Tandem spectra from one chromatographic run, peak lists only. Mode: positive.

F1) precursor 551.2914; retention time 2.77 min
540.6188 ... 180
526.2823 ... 225
515.7599 ... 215
477.2806 ... 185
467.2283 ... 213
466.7348 ... 447
428.6634 ... 187
398.1915 ... 264
382.2160 ... 304
380.7152 ... 227
380.2207 ... 510
364.1770 ... 206
357.1549 ... 330
354.1771 ... 197
352.6534 ... 260
337.1337 ... 187
283.1674 ... 197
246.1152 ... 342
245.1169 ... 255
244.1214 ... 999
229.0827 ... 351
228.0844 ... 192
227.0928 ... 297
226.1052 ... 372
226.0753 ... 215
204.0817 ... 190
198.0772 ... 201
185.0820 ... 279
157.0856 ... 225
155.0999 ... 206
155.0687 ... 304
132.0596 ... 227
129.0869 ... 292
127.0718 ... 672
101.0525 ... 199
87.0361 ... 332

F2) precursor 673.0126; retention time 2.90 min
663.3246 ... 131
662.6337 ... 132
598.3271 ... 163
597.3427 ... 430
580.2842 ... 192
579.2916 ... 161
550.2668 ... 145
496.7672 ... 358
496.2675 ... 170
495.7706 ... 177
486.2221 ... 140
474.2326 ... 220
452.2568 ... 131
451.2196 ... 136
450.7299 ... 267
430.7159 ... 132
360.6879 ... 136
354.1958 ... 294
354.1695 ... 163
349.1814 ... 270
348.6893 ... 134
348.1912 ... 553
347.6914 ... 999
326.1360 ... 172
312.1743 ... 145
299.1618 ... 150
297.1488 ... 451
252.1269 ... 270
244.1187 ... 270
240.8391 ... 140
227.1139 ... 213
226.1532 ... 134
226.1085 ... 483
155.0674 ... 476
127.0740 ... 138
101.0549 ... 179

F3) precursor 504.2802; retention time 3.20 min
409.2346 ... 122
407.2251 ... 244
403.1738 ... 87
397.1888 ... 104
392.0983 ... 87
361.1939 ... 82
356.0289 ... 88
337.1776 ... 83
333.0399 ... 88
323.9782 ... 88
320.1289 ... 101
312.1759 ... 107
311.1777 ... 205
310.2320 ... 115
310.1693 ... 741
299.1707 ... 90
267.8452 ... 82
261.8954 ... 83
244.1143 ... 106
235.9494 ... 82
214.1134 ... 144
213.1127 ... 999
195.1030 ... 362
173.1172 ... 80
168.1065 ... 99
167.1028 ... 123
155.0801 ... 83
129.0844 ... 85
126.0401 ... 265
120.0588 ... 106
117.0649 ... 103
116.0536 ... 98
111.0457 ... 101
110.0527 ... 111
98.0411 ... 308
90.9890 ... 98

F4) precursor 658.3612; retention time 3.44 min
658.3544 ... 384
641.3253 ... 97
578.3406 ... 128
568.8070 ... 108
568.3140 ... 96
546.2773 ... 133
544.2861 ... 114
519.7871 ... 125
519.2943 ... 149
505.2877 ... 105
504.2807 ... 153
483.7762 ... 120
482.2892 ... 106
481.2793 ... 279
471.2715 ... 108
463.2703 ... 114
447.2143 ... 124
436.2660 ... 164
435.7473 ... 106
435.2485 ... 195
422.2329 ... 204
421.2533 ... 96
407.2173 ... 121
406.7340 ... 103
387.2261 ... 100
386.7239 ... 376
386.2354 ... 96
372.7266 ... 99
355.0467 ... 112
338.1960 ... 103
324.1945 ... 112
280.1316 ... 348
279.1273 ... 999
266.1367 ... 156
265.1677 ... 103
80.9280 ... 93

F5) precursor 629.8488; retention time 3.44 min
629.8497 ... 344
618.3703 ... 200
614.3694 ... 122
564.9637 ... 115
561.1194 ... 119
544.2769 ... 167
539.3117 ... 136
528.1564 ... 161
523.2202 ... 136
501.3366 ... 113
491.2856 ... 122
456.2839 ... 152
455.2611 ... 122
446.8006 ... 132
416.6808 ... 117
415.2333 ... 115
407.2392 ... 270
396.0643 ... 130
393.2366 ... 165
363.3240 ... 117
359.2243 ... 136
358.7084 ... 214
358.2091 ... 220
319.0910 ... 117
310.1839 ... 167
309.6831 ... 418
308.1984 ... 115
295.6826 ... 142
280.1303 ... 159
279.1675 ... 159
279.1274 ... 999
273.1451 ... 122
270.1274 ... 161
261.1559 ... 119
219.1290 ... 124
126.0373 ... 117

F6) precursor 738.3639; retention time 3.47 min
738.3630 ... 999
734.3555 ... 100
724.3592 ... 106
722.3627 ... 120
721.1633 ... 102
720.3529 ... 112
708.3570 ... 116
690.8516 ... 120
662.3464 ... 100
654.2897 ... 92
649.3011 ... 132
623.6972 ... 102
610.3304 ... 92
609.3259 ... 124
608.9512 ... 104
538.2455 ... 138
536.8168 ... 106
533.6205 ... 124
522.7063 ... 104
496.3148 ... 114
476.1605 ... 108
465.1288 ... 92
438.2319 ... 130
403.1894 ... 102
348.8780 ... 92
334.1471 ... 104
310.2168 ... 108
283.1273 ... 112
261.1075 ... 110
249.0871 ... 112
244.0799 ... 108
228.1545 ... 118
196.9958 ... 130
186.0604 ... 106
173.1092 ... 165
170.0752 ... 96

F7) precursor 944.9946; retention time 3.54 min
944.9933 ... 146
943.4157 ... 82
943.2814 ... 205
916.2479 ... 77
881.7982 ... 90
851.0446 ... 75
850.0416 ... 77
830.1580 ... 84
828.8354 ... 66
814.6463 ... 73
813.0641 ... 77
796.3668 ... 75
769.1959 ... 73
759.1805 ... 68
708.0166 ... 69
673.2421 ... 99
621.7873 ... 84
621.0836 ... 84
582.2696 ... 75
561.1757 ... 66
419.2043 ... 75
418.2281 ... 111
418.1996 ... 73
383.1627 ... 97
345.0898 ... 172
331.1559 ... 73
291.1479 ... 102
247.0800 ... 77
226.1081 ... 71
206.0974 ... 66
204.0917 ... 175
203.0913 ... 999
182.8957 ... 88
145.0569 ... 111
144.0602 ... 122
101.0485 ... 80

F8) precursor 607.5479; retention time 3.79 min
604.6611 ... 145
595.6614 ... 174
571.1840 ... 145
543.7937 ... 126
512.7548 ... 142
506.8212 ... 153
473.2495 ... 130
412.0267 ... 157
355.1562 ... 153
350.1153 ... 136
323.1338 ... 145
272.1632 ... 138
269.8494 ... 136
229.1403 ... 134
226.1039 ... 199
223.1700 ... 136
205.1194 ... 245
205.0889 ... 582
189.0606 ... 438
188.0601 ... 999
175.0895 ... 147
175.0522 ... 130
160.0811 ... 138
159.0782 ... 379
146.0463 ... 191
144.0674 ... 168
134.0048 ... 134
130.0488 ... 241
116.0537 ... 132
114.0363 ... 130
110.0505 ... 124
102.0362 ... 128
86.0792 ... 149
84.0236 ... 157
83.0560 ... 147
76.0835 ... 130

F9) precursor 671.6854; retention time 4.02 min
597.9103 ... 126
585.2972 ... 331
583.3494 ... 148
570.0733 ... 134
547.6393 ... 172
534.3095 ... 136
495.2746 ... 143
488.0062 ... 165
474.2018 ... 126
471.7850 ... 126
463.1545 ... 131
438.0281 ... 145
427.2076 ... 136
424.2093 ... 160
386.1922 ... 153
376.7882 ... 145
376.1942 ... 179
334.1144 ... 155
333.1594 ... 124
323.1627 ... 205
292.8294 ... 181
276.1496 ... 129
272.1634 ... 141
265.9937 ... 134
264.1282 ... 324
263.1296 ... 999
230.1407 ... 143
212.1281 ... 141
188.0752 ... 124
187.0995 ... 148
159.0892 ... 141
151.0682 ... 134
129.1046 ... 126
129.0888 ... 155
97.0985 ... 129
96.9047 ... 141

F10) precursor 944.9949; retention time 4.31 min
945.0061 ... 607
929.7523 ... 648
836.1142 ... 675
781.9761 ... 783
774.6058 ... 797
710.7012 ... 634
710.3833 ... 823
705.3904 ... 607
629.8687 ... 959
617.2750 ... 648
617.2059 ... 607
591.9176 ... 567
548.2166 ... 810
546.7885 ... 702
518.4113 ... 689
502.9358 ... 716
473.2501 ... 621
432.2642 ... 891
412.9518 ... 554
385.1227 ... 797
377.1203 ... 675
374.2036 ... 756
373.1468 ... 823
370.1346 ... 594
368.1599 ... 783
355.1591 ... 716
318.1329 ... 621
286.9200 ... 581
265.1288 ... 675
222.0995 ... 689
204.0704 ... 634
203.0380 ... 594
179.0234 ... 999
173.0805 ... 634
168.0255 ... 607
136.0611 ... 891

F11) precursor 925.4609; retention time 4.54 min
923.0110 ... 262
922.0092 ... 999
186.0631 ... 44

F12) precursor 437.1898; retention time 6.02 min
437.1887 ... 999
433.8944 ... 49
432.1570 ... 67
431.3845 ... 36
357.2416 ... 40
353.0569 ... 61
350.7299 ... 104
339.1994 ... 46
337.1011 ... 36
331.2141 ... 75
328.9279 ... 39
303.1156 ... 61
303.0550 ... 51
286.9909 ... 31
278.9379 ... 97
276.8705 ... 59
244.8946 ... 69
243.9094 ... 36
239.1822 ... 36
231.1251 ... 62
228.0977 ... 61
223.1408 ... 57
183.9837 ... 59
176.0514 ... 80
164.9142 ... 66
164.0065 ... 63
134.9873 ... 94
134.1086 ... 61

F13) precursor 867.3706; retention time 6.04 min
859.4634 ... 100
847.0198 ... 117
806.1360 ... 113
734.9221 ... 102
723.1140 ... 109
689.3954 ... 134
654.0698 ... 98
648.2159 ... 111
646.9816 ... 115
641.0792 ... 128
611.8840 ... 115
610.8862 ... 104
528.9794 ... 109
519.0591 ... 121
480.8400 ... 102
455.1663 ... 236
454.1685 ... 645
453.1646 ... 999
437.1927 ... 107
373.1893 ... 96
365.9853 ... 124
343.0583 ... 124
282.8467 ... 98
218.0651 ... 96
215.1275 ... 102
214.0937 ... 117
212.0912 ... 132
193.0813 ... 98
190.9326 ... 96
187.0626 ... 96
176.9758 ... 98
173.0780 ... 132
162.0418 ... 115
120.0676 ... 132
112.8823 ... 134
68.9833 ... 145

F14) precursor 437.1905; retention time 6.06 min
437.1896 ... 999
432.9588 ... 18
431.7436 ... 23
428.2644 ... 37
428.1574 ... 51
361.2467 ... 18
355.2903 ... 27
338.0103 ... 44
328.8772 ... 18
307.0095 ... 49
304.1183 ... 29
303.3110 ... 19
303.1139 ... 111
298.1193 ... 42
273.0794 ... 31
261.0499 ... 34
259.0910 ... 43
237.9626 ... 29
234.0082 ... 35
216.0703 ... 31
213.0766 ... 38
208.9643 ... 34
206.0690 ... 43
200.8767 ... 27
198.0465 ... 54
170.0027 ... 30
164.9167 ... 31
162.0392 ... 43
135.0681 ... 26
134.9872 ... 26
121.0214 ... 27
120.0730 ... 47
119.0783 ... 49
115.0771 ... 57
114.0386 ... 48

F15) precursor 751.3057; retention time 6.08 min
749.5059 ... 66
731.9282 ... 55
641.9144 ... 66
638.8157 ... 60
620.9847 ... 57
589.0337 ... 75
573.8959 ... 59
566.0651 ... 50
539.8565 ... 57
500.9271 ... 66
453.1554 ... 92
439.2033 ... 103
438.1917 ... 356
438.0573 ... 55
437.2400 ... 85
437.1905 ... 999
437.1258 ... 53
436.8391 ... 80
425.0286 ... 63
406.1848 ... 62
349.9148 ... 68
337.1775 ... 72
337.1039 ... 95
335.2055 ... 71
302.1165 ... 77
277.1557 ... 54
275.0045 ... 50
269.9869 ... 65
267.1168 ... 67
249.1531 ... 69
215.1303 ... 75
176.0512 ... 61
171.1062 ... 87
152.0914 ... 66
134.9849 ... 66
69.0378 ... 51

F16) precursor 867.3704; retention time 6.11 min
456.1608 ... 65
455.1622 ... 176
454.1678 ... 288
453.1625 ... 999
437.2547 ... 44
437.1868 ... 77

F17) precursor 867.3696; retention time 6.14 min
457.1736 ... 51
455.1641 ... 126
454.1659 ... 231
453.1635 ... 999
437.1901 ... 72

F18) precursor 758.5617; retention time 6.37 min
650.3279 ... 133
637.4299 ... 110
552.8950 ... 117
550.9802 ... 152
541.2617 ... 117
520.3640 ... 121
420.9729 ... 126
415.1078 ... 121
398.0687 ... 135
397.2204 ... 105
396.9629 ... 152
387.9563 ... 149
381.2585 ... 135
373.1929 ... 156
343.2865 ... 119
333.1306 ... 119
313.1460 ... 131
312.1196 ... 112
283.1007 ... 161
274.0000 ... 107
247.1208 ... 119
231.0464 ... 112
209.0361 ... 112
207.1005 ... 128
204.0761 ... 152
194.0271 ... 142
185.0715 ... 149
184.0618 ... 999
167.0323 ... 149
140.0486 ... 149
134.9878 ... 117
129.0911 ... 145
125.0126 ... 154
119.0327 ... 105
110.0548 ... 142
86.0766 ... 135

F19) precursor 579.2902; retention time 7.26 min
577.3875 ... 79
576.3883 ... 91
576.1224 ... 70
491.2573 ... 94
452.1701 ... 58
440.1445 ... 80
418.7652 ... 68
403.1339 ... 87
399.1046 ... 59
399.0570 ... 128
381.0607 ... 73
371.1527 ... 56
361.8327 ... 56
356.1340 ... 54
354.9495 ... 84
317.9664 ... 100
302.8889 ... 58
302.7885 ... 59
302.1389 ... 212
301.1359 ... 999
301.0924 ... 65
299.0984 ... 61
290.9311 ... 65
283.2446 ... 82
266.2923 ... 80
262.2494 ... 80
245.0658 ... 103
189.0063 ... 103
176.0566 ... 142
173.0099 ... 65
163.0480 ... 91
157.1194 ... 77
134.9849 ... 101
134.1593 ... 101
130.9934 ... 98
51.0308 ... 149

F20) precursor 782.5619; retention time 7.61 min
782.5618 ... 176
780.5734 ... 213
780.5400 ... 109
605.5464 ... 98
601.5174 ... 88
599.5032 ... 265
592.5654 ... 121
583.3011 ... 105
577.5278 ... 155
573.3575 ... 117
538.2869 ... 121
513.3089 ... 134
512.2986 ... 88
510.3137 ... 102
459.2353 ... 111
448.9247 ... 88
427.9102 ... 90
425.8156 ... 109
357.0645 ... 102
339.2831 ... 113
304.0868 ... 92
296.9326 ... 119
260.9629 ... 121
234.1631 ... 96
211.0355 ... 136
207.9909 ... 113
185.0880 ... 134
184.0614 ... 999
146.9691 ... 146
136.0170 ... 167
133.9680 ... 115
132.0306 ... 102
121.0847 ... 117
108.0738 ... 109
87.0366 ... 130
85.0466 ... 90

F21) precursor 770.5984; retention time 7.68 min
767.2482 ... 72
730.2426 ... 72
716.2606 ... 70
691.8868 ... 70
630.5323 ... 82
630.3876 ... 88
599.3988 ... 85
598.1779 ... 82
574.5676 ... 72
555.3844 ... 73
543.2660 ... 87
538.2365 ... 91
532.3769 ... 73
513.1066 ... 83
502.1603 ... 93
501.0872 ... 98
447.2671 ... 87
421.8828 ... 95
413.1982 ... 72
392.7636 ... 85
349.1381 ... 70
348.0209 ... 72
306.7656 ... 90
282.2717 ... 78
247.0082 ... 85
195.9955 ... 75
194.9864 ... 83
185.0615 ... 113
184.0888 ... 75
184.0621 ... 999
176.0512 ... 85
163.0251 ... 109
162.9820 ... 77
145.9827 ... 75
134.9826 ... 80
107.0676 ... 163

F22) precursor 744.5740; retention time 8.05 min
727.6170 ... 77
726.5630 ... 59
710.1246 ... 64
682.4961 ... 79
605.5331 ... 59
603.5266 ... 209
600.5001 ... 74
557.4727 ... 74
548.9528 ... 73
527.0018 ... 64
509.2869 ... 98
492.2143 ... 65
474.0034 ... 91
456.7346 ... 65
435.1378 ... 68
387.1935 ... 68
380.0101 ... 64
364.2458 ... 61
354.3133 ... 64
347.1652 ... 114
342.0450 ... 70
340.2549 ... 82
334.0023 ... 80
308.2895 ... 71
308.0627 ... 73
306.2614 ... 76
303.9834 ... 104
227.0272 ... 91
185.0708 ... 94
184.0618 ... 999
159.0995 ... 67
146.9743 ... 91
134.0039 ... 77
107.0657 ... 91
65.9634 ... 79
55.0345 ... 110

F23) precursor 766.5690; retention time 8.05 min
762.5943 ... 121
735.5316 ... 113
725.5582 ... 121
707.5141 ... 116
699.1435 ... 178
697.5155 ... 145
697.4467 ... 138
671.6451 ... 165
655.6013 ... 165
639.4493 ... 153
625.5173 ... 126
597.4885 ... 128
585.4456 ... 133
562.5195 ... 148
552.5124 ... 118
492.2540 ... 118
489.8356 ... 113
438.2077 ... 121
427.3521 ... 118
383.9264 ... 113
362.2756 ... 118
342.3041 ... 136
339.2753 ... 121
328.1101 ... 136
314.7702 ... 136
280.2950 ... 150
252.2571 ... 113
246.0472 ... 180
185.0672 ... 168
184.0626 ... 999
177.0976 ... 126
157.0822 ... 116
125.9861 ... 128
117.0779 ... 148
99.9286 ... 158
62.0502 ... 143

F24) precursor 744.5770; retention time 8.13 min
727.5515 ... 162
726.5813 ... 106
712.3235 ... 94
709.4879 ... 91
705.4905 ... 147
698.4697 ... 119
697.5349 ... 100
638.4862 ... 113
614.2657 ... 94
606.5459 ... 96
605.5222 ... 94
603.5330 ... 164
577.5495 ... 94
572.7582 ... 100
557.4033 ... 132
543.4872 ... 111
476.8027 ... 94
410.9342 ... 98
401.2558 ... 145
397.4817 ... 111
385.2699 ... 98
363.0321 ... 134
354.0733 ... 111
309.3021 ... 102
281.2839 ... 128
277.2408 ... 119
269.9836 ... 96
236.2272 ... 119
217.0737 ... 96
207.1691 ... 94
185.0990 ... 111
185.0656 ... 113
184.0621 ... 999
176.0512 ... 142
173.1170 ... 153
134.9872 ... 98

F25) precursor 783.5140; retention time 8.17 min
783.5140 ... 99
757.5276 ... 55
755.5319 ... 49
726.5664 ... 83
725.5474 ... 151
724.5035 ... 69
723.4918 ... 53
722.4794 ... 84
667.4789 ... 77
666.4883 ... 181
619.1285 ... 52
601.5245 ... 58
599.4995 ... 151
597.4807 ... 49
577.5089 ... 78
574.9156 ... 54
543.4849 ... 57
542.4847 ... 128
520.5137 ... 49
486.9399 ... 51
431.1613 ... 48
421.2666 ... 49
403.8685 ... 51
370.9918 ... 52
314.2762 ... 60
266.9804 ... 67
224.0146 ... 51
216.9069 ... 50
184.0611 ... 999
176.0539 ... 52
146.9668 ... 129
134.9918 ... 49
123.0972 ... 55
104.0899 ... 68
86.0748 ... 54
71.0598 ... 66

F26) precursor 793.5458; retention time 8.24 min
791.4775 ... 108
726.5544 ... 366
725.5587 ... 366
697.5197 ... 122
667.4846 ... 128
666.4768 ... 300
654.5527 ... 112
626.9238 ... 103
606.5509 ... 134
605.5532 ... 277
543.4897 ... 95
542.4816 ... 124
523.2568 ... 114
521.2534 ... 99
503.2347 ... 99
484.2372 ... 108
478.0932 ... 116
463.9253 ... 99
390.9536 ... 103
341.3043 ... 91
339.2909 ... 112
334.3036 ... 103
296.9809 ... 110
268.8874 ... 105
265.2455 ... 112
262.0112 ... 91
246.2278 ... 105
240.1362 ... 103
233.0907 ... 99
226.9940 ... 132
216.9128 ... 108
186.0659 ... 103
185.0573 ... 112
184.0611 ... 999
165.1517 ... 170
95.0659 ... 93

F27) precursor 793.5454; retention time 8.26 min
791.2366 ... 114
750.5132 ... 112
738.5386 ... 131
730.4984 ... 127
726.5710 ... 306
725.5597 ... 350
673.0103 ... 117
666.4766 ... 148
607.5591 ... 133
606.5377 ... 154
605.5549 ... 269
592.2610 ... 119
544.7033 ... 131
542.4902 ... 289
507.5694 ... 125
488.7224 ... 127
469.3099 ... 117
440.1276 ... 119
367.1802 ... 123
366.1562 ... 114
354.2830 ... 139
340.2838 ... 139
339.3071 ... 112
335.8901 ... 117
310.3099 ... 127
278.8985 ... 125
216.9068 ... 160
185.0646 ... 144
184.0611 ... 999
168.0281 ... 121
166.0598 ... 129
163.0480 ... 139
146.9717 ... 119
138.0413 ... 121
135.1004 ... 129
111.0963 ... 129

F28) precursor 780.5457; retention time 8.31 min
727.5781 ... 100
725.5530 ... 356
725.4884 ... 87
723.5197 ... 155
723.4820 ... 103
666.4827 ... 365
619.8307 ... 97
599.5016 ... 176
578.5004 ... 85
573.4814 ... 102
542.4865 ... 231
497.0103 ... 88
459.1373 ... 112
458.3199 ... 90
455.8506 ... 95
440.8534 ... 93
436.3861 ... 87
426.2342 ... 92
385.3175 ... 102
350.8636 ... 87
340.2762 ... 88
339.2868 ... 113
317.2752 ... 110
273.0759 ... 87
185.0583 ... 118
184.0995 ... 85
184.0611 ... 999
172.0227 ... 95
169.0190 ... 93
164.9778 ... 128
162.1251 ... 103
146.9666 ... 263
132.9758 ... 105
90.9567 ... 113
86.0765 ... 103
75.9847 ... 87

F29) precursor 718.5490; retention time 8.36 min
667.4681 ... 201
664.4878 ... 105
578.5013 ... 78
577.5255 ... 249
575.5046 ... 90
542.7662 ... 123
537.4855 ... 129
513.9901 ... 107
507.8476 ... 139
476.3997 ... 145
441.1170 ... 102
438.2075 ... 92
424.0992 ... 84
402.1766 ... 82
398.2911 ... 76
386.7593 ... 84
339.1848 ... 129
339.0933 ... 100
318.2253 ... 117
310.3137 ... 96
305.1351 ... 98
289.2991 ... 141
285.0409 ... 96
258.0938 ... 78
228.9933 ... 98
226.9432 ... 80
204.0762 ... 109
185.0675 ... 295
184.0621 ... 999
183.9272 ... 137
175.0215 ... 102
155.9579 ... 129
149.1199 ... 98
134.9871 ... 115
127.0236 ... 135
124.9838 ... 82

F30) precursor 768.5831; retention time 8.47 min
768.5720 ... 97
766.5634 ... 68
757.5271 ... 89
756.5507 ... 72
726.5092 ... 79
725.5347 ... 81
720.1920 ... 75
709.5093 ... 94
708.5032 ... 67
672.5562 ... 68
656.0023 ... 73
639.4587 ... 67
628.5370 ... 68
625.4993 ... 62
603.5455 ... 81
464.2589 ... 84
446.0695 ... 73
433.2316 ... 75
419.0049 ... 65
390.9690 ... 67
352.8885 ... 68
352.0711 ... 63
281.2638 ... 78
252.2629 ... 60
244.9223 ... 69
216.9711 ... 72
186.0628 ... 70
185.0653 ... 150
184.0613 ... 999
163.9962 ... 68
159.1042 ... 78
155.1716 ... 84
146.9668 ... 87
134.9871 ... 65
124.9829 ... 73
86.0772 ... 111

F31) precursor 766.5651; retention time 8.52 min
756.5524 ... 104
749.5302 ... 148
749.4925 ... 118
747.4716 ... 92
726.5543 ... 136
719.4932 ... 102
710.5184 ... 166
703.4590 ... 126
654.4249 ... 140
625.5165 ... 282
604.5392 ... 98
602.1661 ... 116
578.5148 ... 122
567.0349 ... 104
542.5061 ... 190
542.4644 ... 100
506.2309 ... 92
435.1660 ... 106
426.2424 ... 118
410.9261 ... 148
388.9590 ... 114
358.0382 ... 112
350.9306 ... 90
341.3185 ... 128
337.1043 ... 104
198.9567 ... 100
186.0700 ... 102
185.0646 ... 236
184.0966 ... 112
184.0618 ... 999
156.9399 ... 128
146.9639 ... 120
145.0832 ... 104
140.0513 ... 102
134.9802 ... 144
120.9514 ... 128

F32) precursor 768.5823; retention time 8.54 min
756.5806 ... 71
725.5485 ... 93
723.5458 ... 65
666.4775 ... 93
629.5500 ... 84
625.6892 ... 58
615.5618 ... 77
612.2715 ... 62
585.5117 ... 145
573.4907 ... 58
564.5569 ... 64
542.4920 ... 60
519.2404 ... 60
512.9666 ... 56
491.3668 ... 58
471.7847 ... 75
455.2394 ... 61
387.0167 ... 65
377.2859 ... 59
370.8612 ... 67
363.2820 ... 67
326.1283 ... 78
315.2740 ... 78
266.1654 ... 62
222.8554 ... 84
217.0677 ... 61
185.0730 ... 103
184.0616 ... 999
183.9268 ... 61
168.9647 ... 59
162.9463 ... 73
151.1439 ... 59
125.0280 ... 79
124.9836 ... 81
94.1317 ... 96
58.9293 ... 60

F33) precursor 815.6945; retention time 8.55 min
813.6191 ... 56
783.6383 ... 70
756.5437 ... 107
727.5592 ... 52
726.5681 ... 61
725.6060 ... 57
725.5498 ... 135
711.3048 ... 61
698.4768 ... 80
697.4547 ... 120
672.0404 ... 58
654.6382 ... 62
635.6236 ... 66
629.5374 ... 105
614.6251 ... 54
588.3965 ... 58
574.4719 ... 65
571.4645 ... 52
544.6611 ... 55
479.3191 ... 68
339.2843 ... 55
282.2681 ... 52
273.0725 ... 53
226.9368 ... 55
213.0445 ... 70
207.9996 ... 59
207.9766 ... 80
204.0730 ... 51
185.0595 ... 54
184.0621 ... 999
183.7759 ... 70
177.8918 ... 62
165.1489 ... 57
139.0409 ... 63
96.9810 ... 58
68.0827 ... 54

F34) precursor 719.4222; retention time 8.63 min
719.4243 ... 351
666.4861 ... 105
651.2398 ... 74
581.2382 ... 74
578.5117 ... 228
577.5222 ... 76
575.8829 ... 77
575.5633 ... 85
575.4987 ... 146
563.2916 ... 93
542.4826 ... 76
518.8498 ... 76
474.1797 ... 85
461.2096 ... 79
441.2247 ... 83
428.0828 ... 97
379.8851 ... 85
342.0532 ... 76
323.8954 ... 80
313.2652 ... 88
309.1305 ... 73
292.9278 ... 82
270.9838 ... 77
266.8339 ... 83
258.8027 ... 77
245.1804 ... 82
240.2251 ... 73
235.0826 ... 76
233.0145 ... 74
185.0701 ... 91
184.0621 ... 999
151.1341 ... 94
135.1009 ... 109
133.8230 ... 80
123.1014 ... 73
83.0650 ... 100

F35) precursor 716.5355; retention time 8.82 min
655.3363 ... 86
617.7496 ... 66
604.0855 ... 72
603.5140 ... 83
579.4962 ... 66
577.5195 ... 204
576.5142 ... 93
575.4976 ... 123
572.3830 ... 83
544.2816 ... 76
540.4760 ... 86
540.4021 ... 67
503.4846 ... 66
471.1380 ... 70
457.2954 ... 70
447.2716 ... 89
434.2920 ... 86
403.1539 ... 76
393.3236 ... 86
370.9346 ... 85
338.2853 ... 66
337.2069 ... 88
337.1120 ... 82
331.0187 ... 77
313.2708 ... 102
282.2719 ... 80
185.0728 ... 92
184.0623 ... 999
172.1299 ... 72
164.8912 ... 85
162.0469 ... 118
155.1718 ... 108
146.9669 ... 69
137.1115 ... 67
123.0906 ... 80
111.0981 ... 99

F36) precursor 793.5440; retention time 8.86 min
783.4940 ... 114
777.5682 ... 123
736.5421 ... 137
727.5500 ... 108
726.5618 ... 150
725.5598 ... 222
667.4672 ... 135
666.4753 ... 280
664.4559 ... 185
644.8488 ... 143
608.5686 ... 141
607.5833 ... 116
606.5503 ... 301
605.5449 ... 521
604.5833 ... 139
601.8589 ... 123
542.4936 ... 160
525.2363 ... 112
519.4028 ... 112
514.1426 ... 118
507.3591 ... 114
361.2767 ... 131
352.2838 ... 120
339.2774 ... 172
337.1481 ... 108
186.0614 ... 135
185.0658 ... 141
184.0607 ... 999
165.1515 ... 123
162.0340 ... 135
138.9589 ... 129
136.9833 ... 150
124.9837 ... 129
106.0352 ... 129
86.0766 ... 108
79.0377 ... 224

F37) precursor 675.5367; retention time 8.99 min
672.6081 ... 52
631.4612 ... 55
572.3589 ... 72
547.3372 ... 114
538.5041 ... 57
537.4667 ... 79
535.4684 ... 52
495.1112 ... 52
492.1432 ... 127
463.2274 ... 98
423.8819 ... 60
410.7732 ... 105
409.2758 ... 76
402.9861 ... 69
402.0847 ... 76
387.2479 ... 107
365.1375 ... 67
361.1447 ... 95
357.1287 ... 71
341.2416 ... 86
309.1379 ... 71
305.1314 ... 50
254.8176 ... 107
253.0689 ... 103
247.0176 ... 55
224.0027 ... 62
185.0617 ... 81
184.0915 ... 88
184.0619 ... 999
162.9845 ... 79
139.1020 ... 90
138.0372 ... 77
132.9736 ... 107
124.9837 ... 124
124.0652 ... 110
86.0877 ... 95

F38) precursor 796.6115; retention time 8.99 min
796.6061 ... 41
794.6059 ... 102
793.5784 ... 41
737.5414 ... 43
736.6094 ... 45
727.5448 ... 48
726.5579 ... 48
725.5553 ... 131
667.4883 ... 61
666.4916 ... 78
659.7146 ... 44
610.5200 ... 41
608.5493 ... 46
606.6334 ... 41
606.5869 ... 69
542.4839 ... 40
526.8917 ... 41
519.2354 ... 60
355.9313 ... 49
341.2930 ... 44
339.2862 ... 89
310.0089 ... 44
308.8549 ... 48
307.2951 ... 47
305.2425 ... 47
248.1876 ... 44
238.0581 ... 44
194.9910 ... 48
185.0614 ... 75
184.0612 ... 999
175.2240 ... 46
163.9912 ... 49
146.9652 ... 78
70.9308 ... 46
50.0651 ... 47

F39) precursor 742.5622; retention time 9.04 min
742.5641 ... 70
703.4540 ... 114
684.5015 ... 73
683.4911 ... 98
683.4533 ... 72
681.4816 ... 78
666.4857 ... 86
605.5410 ... 80
604.5345 ... 82
603.5343 ... 275
601.5177 ... 142
600.5245 ... 88
538.5278 ... 71
538.4845 ... 112
478.3284 ... 77
463.2147 ... 70
399.2321 ... 73
365.2899 ... 71
310.2955 ... 80
265.2522 ... 79
264.8541 ... 65
256.1112 ... 69
209.0651 ... 77
203.1289 ... 88
184.0617 ... 999
182.0126 ... 72
177.1003 ... 82
176.0568 ... 69
175.1400 ... 73
146.9684 ... 75
138.8983 ... 77
123.9702 ... 89
120.9516 ... 76
104.0912 ... 76
75.0828 ... 89
68.9156 ... 85

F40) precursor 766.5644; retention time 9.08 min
764.5086 ... 80
763.4097 ... 62
752.5350 ... 59
743.5261 ... 61
726.4798 ... 83
725.5532 ... 83
709.5203 ... 133
709.3082 ... 64
627.5329 ... 73
619.0543 ... 66
604.5347 ... 62
602.5178 ... 66
579.5915 ... 61
576.9718 ... 66
575.8216 ... 62
542.5157 ... 73
526.7684 ... 64
370.9024 ... 79
350.2571 ... 70
341.2930 ... 60
330.9100 ... 110
327.2209 ... 87
323.9925 ... 75
269.8073 ... 65
265.2583 ... 66
260.9471 ... 68
194.9831 ... 94
186.0674 ... 126
185.0624 ... 102
184.0915 ... 83
184.0624 ... 999
161.1193 ... 57
147.9688 ... 61
146.9666 ... 261
138.9614 ... 79
135.0634 ... 74

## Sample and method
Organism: Homo sapiens
Mass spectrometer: maXis
Material: sputum
Method: C18 reversed-phase, positive ESI, maXis qTOF
Dataset: Cross Sectional CF Sputum Samples
